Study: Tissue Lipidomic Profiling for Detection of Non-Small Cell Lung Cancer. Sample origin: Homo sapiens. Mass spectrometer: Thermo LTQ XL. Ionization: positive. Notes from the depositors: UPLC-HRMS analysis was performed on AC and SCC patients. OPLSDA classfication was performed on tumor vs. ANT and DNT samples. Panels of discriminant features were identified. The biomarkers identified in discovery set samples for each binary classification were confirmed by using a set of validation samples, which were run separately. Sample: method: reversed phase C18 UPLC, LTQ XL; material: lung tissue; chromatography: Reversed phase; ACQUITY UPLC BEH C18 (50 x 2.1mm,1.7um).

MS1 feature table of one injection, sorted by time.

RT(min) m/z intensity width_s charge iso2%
7.34 707.5656 2.7e4 12 - -
7.34 715.5534 2.2e4 12 - -
7.34 707.5153 2.2e4 8 1 -
7.34 1428.1234 1.9e4 9 1 -
7.34 704.4922 1.8e4 8 1 -
7.34 1431.1069 1.6e4 11 1 -
7.34 199.1031 1.5e4 14 - -
7.34 729.5238 1.4e4 12 - -
7.34 176.6374 1.3e4 13 - -
7.34 1419.1460 1.2e4 10 2 -
7.34 703.8093 1.2e4 12 1 -
7.34 704.4787 1.2e4 7 - -
7.34 704.0840 1.2e4 8 3 -
7.34 1421.5840 1.2e4 6 - -
7.34 176.0221 1.2e4 12 - -
7.34 1432.0830 9.8e3 6 - -
7.34 705.7499 9.0e3 16 - -
7.34 703.2934 8.2e3 14 2 -
7.34 704.0170 7.6e3 6 3 -
7.34 703.2450 7.5e3 7 1 -
7.34 1067.3621 7.3e3 7 - -
7.34 703.2270 7.2e3 6 - -
7.34 703.1048 6.6e3 5 3 -
7.34 704.8783 6.5e3 8 2 -
7.34 709.0301 6.1e3 8 - -
7.34 704.2763 6.1e3 8 - -
7.34 704.0383 5.8e3 7 3 -
7.34 708.5833 5.6e3 8 - -
7.34 723.0507 5.2e3 8 - -
7.34 703.9720 5.1e3 11 - -
7.34 704.2671 5.0e3 7 - -
7.34 702.5780 4.8e3 11 - -
7.35 704.4024 1.3e4 7 - -
7.35 766.5409 1.3e4 11 1 -
7.35 1418.1206 8.1e3 8 2 -
7.35 703.8918 7.9e3 8 2 -
7.35 703.2027 7.7e3 9 1 -
7.35 727.5628 6.9e3 10 - -
7.35 703.9635 6.9e3 9 - -
7.35 703.9986 6.1e3 9 3 -
7.35 703.9841 4.6e3 11 3 -
7.37 1451.0993 5.5e4 7 1 57
7.37 536.5049 4.4e4 14 1 -
7.37 175.8969 3.4e4 18 2 -
7.37 703.4876 3.1e4 17 1 -
7.37 703.4629 3.0e4 9 1 -
7.37 703.6870 2.7e4 17 1 -
7.37 776.5811 2.4e4 12 1 -
7.37 703.4073 1.8e4 12 3 -
7.37 1067.3410 1.8e4 10 2 -
7.37 774.5445 1.6e4 17 - -
7.37 176.1475 1.5e4 18 - -
7.37 703.3914 1.5e4 9 3 -
7.37 1454.0626 1.4e4 9 1 58
7.37 704.6504 1.2e4 15 - -
7.37 703.8452 1.2e4 10 1 -
7.37 703.3819 1.2e4 15 3 -
7.37 703.9192 1.1e4 8 2 -
7.37 1068.3206 1.0e4 10 2 -
7.37 1478.1175 1.0e4 12 1 -
7.37 703.3229 9.0e3 15 2 -
7.37 704.0279 7.3e3 10 3 -
7.37 156.4639 7.2e3 7 - -
7.37 705.8613 6.4e3 5 - -
7.37 705.9914 5.8e3 11 - -
7.37 888.5972 5.5e3 7 - -
7.38 1467.0923 3.8e4 11 1 58
7.38 703.5032 3.2e4 14 1 19
7.38 703.4415 1.6e4 12 2 -
7.38 1418.6442 1.2e4 8 - -
7.38 703.8540 1.2e4 10 2 -
7.38 703.8794 1.0e4 11 2 -
7.38 891.5802 1.0e4 22 - -
7.38 686.5717 1.0e4 11 - -
7.38 1470.0574 9.6e3 11 1 -
7.38 1441.0977 8.2e3 11 - -
7.38 1433.1135 7.9e3 9 - -
7.38 703.2750 7.2e3 12 - -
7.38 703.1420 6.0e3 6 - -
7.38 703.1830 5.7e3 9 - -
7.38 1111.7279 5.2e3 11 - -
7.38 717.0587 5.2e3 8 - -
7.40 703.4558 1.7e4 17 3 -
7.40 199.1005 1.7e4 7 - -
7.40 1458.6162 5.7e3 6 2 -
7.40 704.7590 5.7e3 6 - -
7.41 197.2518 2.5e4 8 - -
7.41 703.3318 1.1e4 13 - -
7.41 703.9297 6.7e3 12 - -
7.41 1229.8870 5.8e3 12 - -
7.43 703.6756 3.4e4 14 1 -
7.43 703.4792 3.2e4 14 - -
7.43 703.9504 9.3e3 5 - -
7.43 704.2846 5.6e3 14 - -
7.44 703.6436 4.5e4 19 - -
7.44 782.6539 2.4e4 3 - -
7.44 768.5938 2.0e4 19 1 -
7.44 707.5858 1.8e4 9 - -
7.44 703.3118 1.5e4 15 2 -
7.44 703.7808 1.4e4 13 - -
7.44 197.1710 6.6e3 10 - -
7.46 703.6637 3.3e4 5 - -
7.46 703.4718 2.5e4 18 1 -
7.46 703.6961 2.1e4 17 - -
7.46 1493.1071 1.7e4 14 1 49
7.46 185.3775 1.5e4 11 - -
7.46 766.5463 1.1e4 5 - -
7.46 185.4930 7.4e3 12 - -
7.47 782.4890 4.2e4 14 1 -
7.47 165.0187 1.9e4 8 - -
7.47 165.1301 1.6e4 7 - -
7.49 783.6251 5.2e4 12 1 -
7.49 755.0549 1.9e4 9 2 -
7.49 782.2510 1.5e4 14 - -
7.49 429.1599 1.4e4 16 - -
7.49 733.5284 1.4e4 4 - -
7.49 965.6042 1.2e4 18 - -
7.49 617.9885 9.1e3 16 - -
7.49 315.3016 8.6e3 15 - -
7.49 783.4177 7.9e3 13 - -
7.49 241.4038 6.8e3 18 - -
7.49 185.5131 6.6e3 6 - -
7.49 190.7394 5.8e3 15 - -
7.49 704.7181 5.8e3 8 - -
7.50 197.2567 3.7e4 11 - -
7.50 783.6646 2.0e4 14 - -
7.50 782.3054 1.4e4 10 2 -
7.50 1452.1147 1.3e4 5 - -
7.50 782.8907 1.3e4 4 - -
7.50 1425.0831 1.2e4 8 1 -
7.50 197.3372 6.9e3 8 - -
7.52 195.6459 4.1e4 16 2 -
7.52 862.6264 3.4e4 13 1 -
7.52 784.5421 2.6e4 15 - -
7.52 199.1086 2.3e4 11 - -
7.52 782.3267 2.1e4 13 3 -
7.52 195.8964 2.0e4 16 - -
7.52 783.8427 1.2e4 7 - -
7.52 782.2724 1.2e4 12 - -
7.52 1146.3365 1.2e4 6 - -
7.52 783.7416 1.1e4 12 1 -
7.52 732.4548 1.0e4 10 - -
7.52 782.9344 9.8e3 12 - -
7.52 168.3498 9.8e3 14 - -
7.52 1496.0703 9.8e3 14 1 -
7.52 899.5417 7.8e3 10 - -
7.52 524.5292 7.7e3 15 - -
7.52 784.0922 7.3e3 6 - -
7.52 1146.8435 6.3e3 9 - -
7.52 785.0431 5.7e3 6 - -
7.53 731.6010 2.7e4 11 - -
7.53 782.3454 1.8e4 8 2 -
7.53 782.3728 1.8e4 17 - -
7.53 782.3540 1.4e4 15 2 -
7.53 782.1581 1.1e4 7 - -
7.53 818.6066 1.0e4 20 - -
7.53 783.2098 1.0e4 11 2 -
7.53 1498.1208 8.9e3 10 - -
7.53 1229.9296 8.9e3 6 - -
7.53 782.9459 8.6e3 7 - -
7.53 782.1079 8.1e3 9 - -
7.53 794.5820 6.5e3 6 - -
7.53 784.3963 5.8e3 7 - -
7.53 785.0307 5.0e3 7 - -
7.55 782.6833 4.3e4 12 1 21
7.55 783.6372 4.0e4 10 1 -
7.55 782.4048 2.8e4 9 3 -
7.55 782.3144 1.4e4 13 2 -
7.55 782.2975 1.1e4 11 2 -
7.55 782.2166 1.0e4 14 1 -
7.56 782.4630 4.3e4 10 1 -
7.56 721.5880 4.0e4 13 1 -
7.56 717.5729 3.0e4 13 - -
7.56 783.7537 1.6e4 8 - -
7.56 174.0188 1.5e4 8 - -
7.56 782.3390 1.3e4 16 2 -
7.56 782.8980 1.3e4 17 2 -
7.56 783.7729 1.1e4 11 1 -
7.56 782.2230 1.0e4 10 1 -
7.56 781.5767 7.6e3 12 - -
7.56 820.5269 6.4e3 13 - -
7.56 783.9361 5.5e3 7 - -
7.56 776.2585 5.3e3 8 - -
7.58 808.6306 4.6e4 4 - -
7.58 273.5057 2.4e4 8 - -
7.58 733.5845 2.2e4 8 - -
7.58 195.7711 1.5e4 14 - -
7.58 782.2808 1.5e4 9 2 -
7.58 794.0637 1.4e4 3 - -
7.58 783.0615 1.4e4 6 - -
7.58 724.5207 1.1e4 13 - -
7.58 783.8637 1.1e4 6 - -
7.58 783.7821 1.0e4 11 - -
7.58 168.2383 9.7e3 16 - -
7.58 198.8579 9.5e3 7 - -
7.58 789.0192 9.4e3 8 - -
7.58 332.1868 9.4e3 16 - -
7.58 783.0331 9.2e3 7 - -
7.58 1159.3432 9.1e3 4 - -
7.58 786.1283 8.9e3 8 - -
7.58 808.4377 8.5e3 11 - -
7.58 197.1763 8.0e3 8 - -
7.58 782.1230 7.9e3 12 - -
7.58 783.1227 7.2e3 11 3 -
7.58 1208.3505 6.8e3 10 2 -
7.59 782.3953 2.1e4 14 3 -
7.59 176.6864 1.2e4 8 - -
7.59 782.2887 1.1e4 13 2 -
7.59 782.8831 1.1e4 13 2 -
7.59 782.9693 7.1e3 14 - -
7.59 782.1678 7.1e3 8 - -
7.59 808.4248 5.0e3 8 - -
7.61 782.6716 4.2e4 11 1 -
7.61 732.5184 3.3e4 21 - -
7.61 782.4297 3.1e4 11 1 -
7.61 199.1033 2.9e4 4 - -
7.61 783.4868 2.2e4 15 - -
7.61 808.5229 2.1e4 5 - -
7.61 808.6595 2.0e4 14 1 -
7.61 783.4482 2.0e4 14 - -
7.61 784.6522 1.3e4 10 - -
7.61 783.1036 9.0e3 10 3 -
7.61 807.0727 8.6e3 11 2 -
7.61 718.5758 8.5e3 14 - -
7.61 788.9702 6.9e3 13 - -
7.61 282.9455 5.3e3 6 - -
7.62 784.6151 2.4e4 8 - -
7.62 783.4738 1.9e4 14 - -
7.62 732.6441 1.5e4 11 - -
7.62 732.4758 1.4e4 11 - -
7.62 785.1229 1.1e4 15 - -
7.62 189.2390 8.6e3 16 - -
7.62 1197.8583 5.0e3 7 - -
7.62 189.3582 4.6e3 7 - -
7.64 793.5652 1.2e4 10 - -
7.64 732.6560 1.1e4 21 - -
7.64 782.1428 1.0e4 10 - -
7.64 898.5400 8.8e3 17 - -
7.64 782.0664 8.5e3 8 - -
7.64 866.5755 8.5e3 11 - -
7.64 197.1720 7.9e3 15 - -
7.64 202.4003 7.8e3 13 - -
7.64 199.1138 6.8e3 25 - -
7.64 884.6162 5.6e3 6 - -
7.65 782.6490 3.6e4 6 - -
7.65 830.5681 2.9e4 9 1 -
7.65 199.1055 2.4e4 18 - -
7.65 202.1496 1.5e4 15 - -
7.65 732.4864 1.3e4 24 - -
7.65 740.5607 1.2e4 13 - -
7.65 782.7515 1.1e4 6 - -
7.65 176.7979 1.0e4 11 - -
7.65 782.8332 8.9e3 8 - -
7.65 103.1116 8.5e3 26 - -
7.65 782.2058 8.0e3 13 - -
7.65 798.5290 7.7e3 15 - -
7.67 732.5939 4.5e4 17 1 -
7.67 808.5396 2.8e4 7 - -
7.67 809.6174 2.7e4 15 - -
7.67 733.5135 1.1e4 13 - -
7.67 734.5342 6.5e3 9 - -
7.67 174.1607 6.3e3 5 - -
7.68 808.6403 2.3e4 13 - -
7.68 768.5563 9.8e3 15 2 -
7.68 732.6966 8.7e3 7 - -
7.68 385.3519 6.7e3 6 - -
7.68 766.5438 6.1e3 6 - -
7.68 132.1020 5.4e3 10 - -
7.70 808.5167 1.8e4 14 1 -
7.71 237.0924 3.0e4 18 - -
7.71 733.5951 2.7e4 8 - -
7.71 183.1416 1.5e4 20 - -
7.71 742.5768 1.2e4 15 1 -
7.71 780.5920 1.1e4 7 - -
7.71 1481.0818 9.8e3 34 - -
7.71 311.0145 6.6e3 15 - -
7.71 123.0553 4.8e3 6 - -
7.73 754.5389 3.6e4 9 1 -
7.73 384.3483 3.0e4 14 - -
7.73 904.5922 2.8e4 13 1 -
7.73 661.5297 1.8e4 10 1 -
7.73 754.5780 1.3e4 10 1 -
7.73 816.5549 1.1e4 8 - -
7.73 755.6101 1.0e4 16 - -
7.73 771.5754 8.1e3 7 - -
7.73 171.2403 6.3e3 7 - -
7.73 183.3923 6.2e3 15 - -
7.73 848.5229 5.8e3 9 - -
7.73 171.1289 5.0e3 5 - -
7.74 816.5908 2.5e4 11 1 -
7.74 878.5778 6.6e3 5 - -
7.74 171.1497 6.5e3 18 - -
7.76 774.5449 3.1e4 11 1 -
7.76 197.2483 2.8e4 5 - -
7.76 724.5311 2.5e4 11 1 -
7.76 1461.1409 1.3e4 19 1 65
7.76 165.6830 7.2e3 5 - -
7.76 757.5614 6.6e3 10 - -
7.76 116.1432 5.7e3 7 - -
7.77 759.4970 2.5e4 5 - -
7.77 732.6251 1.8e4 13 - -
7.77 781.6223 1.6e4 13 - -
7.77 732.4871 1.5e4 8 - -
7.77 834.6355 9.9e3 5 - -
7.77 750.5683 6.2e3 8 - -
7.79 186.3513 6.4e3 9 - -
7.80 760.5456 3.3e4 20 - -
7.80 758.9367 1.7e4 15 1 -
7.80 732.5170 1.6e4 5 - -
7.80 759.6914 1.5e4 5 - -
7.80 758.9567 1.5e4 14 - -
7.80 758.1164 1.4e4 14 - -
7.80 759.3391 1.4e4 17 1 -
7.80 758.8135 1.4e4 5 - -
7.80 835.6310 1.3e4 6 - -
7.80 759.8565 1.2e4 15 - -
7.80 1482.0906 1.2e4 6 1 -
7.80 165.5715 1.0e4 8 - -
7.80 760.7766 8.5e3 8 - -
7.82 758.6634 5.2e4 21 - -
7.82 758.3989 3.1e4 12 3 -
7.82 769.5605 3.0e4 13 2 -
7.82 758.2321 2.0e4 14 - -
7.82 758.9104 1.8e4 11 2 -
7.82 764.6774 9.0e3 17 - -
7.82 1159.8371 8.4e3 11 - -
7.82 796.5247 8.3e3 22 - -
7.82 761.6175 7.6e3 7 - -
7.82 758.0549 7.5e3 10 - -
7.83 759.6446 4.7e4 8 1 -
7.83 758.4535 3.9e4 7 - -
7.83 758.2515 1.3e4 20 1 -
7.83 760.5228 1.3e4 14 - -
7.83 759.0413 1.2e4 13 1 -
7.83 758.9929 1.2e4 14 1 -
7.83 761.0600 9.2e3 5 - -
7.83 759.0883 8.7e3 5 - -
7.83 758.1618 8.5e3 6 - -
7.83 197.3354 7.6e3 6 - -
7.83 197.1747 6.9e3 6 - -
7.83 757.9970 5.3e3 7 - -
7.85 759.5048 4.3e4 15 1 -
7.85 758.4149 3.2e4 17 3 -
7.85 759.4748 2.9e4 13 - -
7.85 758.3645 2.8e4 7 1 -
7.85 758.7923 2.6e4 11 1 -
7.85 1172.8321 1.9e4 11 - -
7.85 1148.8472 1.8e4 8 - -
7.85 761.0059 1.7e4 20 - -
7.85 965.6237 1.6e4 6 - -
7.85 1158.3375 1.2e4 4 - -
7.85 760.7011 1.2e4 13 - -
7.85 758.9835 1.1e4 13 1 -
7.85 758.1395 1.0e4 9 - -
7.85 875.5424 9.7e3 16 - -
7.85 1469.0747 9.3e3 8 - -
7.85 759.1303 8.9e3 7 - -
7.86 759.5307 5.5e4 14 1 -
7.86 189.7708 2.7e4 16 - -
7.86 197.2579 2.6e4 5 - -
7.86 758.3274 2.4e4 9 2 -
7.86 759.7227 1.9e4 13 - -
7.86 759.0292 1.4e4 6 3 -
7.86 759.2597 1.4e4 15 2 -
7.86 758.0981 1.3e4 10 - -
7.86 758.1706 1.2e4 9 - -
7.86 759.2718 1.1e4 15 2 -
7.86 758.1825 1.1e4 15 - -
7.86 758.9727 1.1e4 15 1 -
7.86 759.1581 1.0e4 8 - -
7.86 759.1196 9.6e3 7 - -
7.86 758.1297 8.2e3 7 - -
7.86 752.5453 8.1e3 14 - -
7.86 260.2328 6.3e3 7 - -
7.88 197.2547 4.1e4 10 - -
7.88 758.7709 3.7e4 14 1 -
7.88 758.3874 2.5e4 9 2 -
7.88 758.3446 2.0e4 17 2 -
7.88 758.2620 1.6e4 18 2 -
7.88 758.3090 1.5e4 19 - -
7.88 789.0106 8.5e3 6 - -
7.88 758.0733 7.5e3 7 - -
7.88 379.2900 6.0e3 5 - -
7.89 760.5546 4.0e4 19 - -
7.89 758.3726 3.4e4 13 3 -
7.89 758.8817 2.6e4 17 2 -
7.89 759.6974 2.3e4 15 - -
7.89 758.3165 2.0e4 12 2 -
7.89 759.4133 1.9e4 9 3 -
7.89 758.3326 1.9e4 13 2 -
7.89 759.1766 1.7e4 14 - -
7.89 199.1131 1.6e4 10 - -
7.89 1149.3459 1.4e4 8 - -
7.89 759.2356 1.3e4 6 - -
7.89 759.0590 1.2e4 14 - -
7.89 759.8735 1.2e4 5 - -
7.89 1158.8379 1.2e4 13 2 -
7.89 794.5549 1.2e4 11 - -
7.89 780.0564 1.1e4 8 - -
7.89 760.9052 9.6e3 8 - -
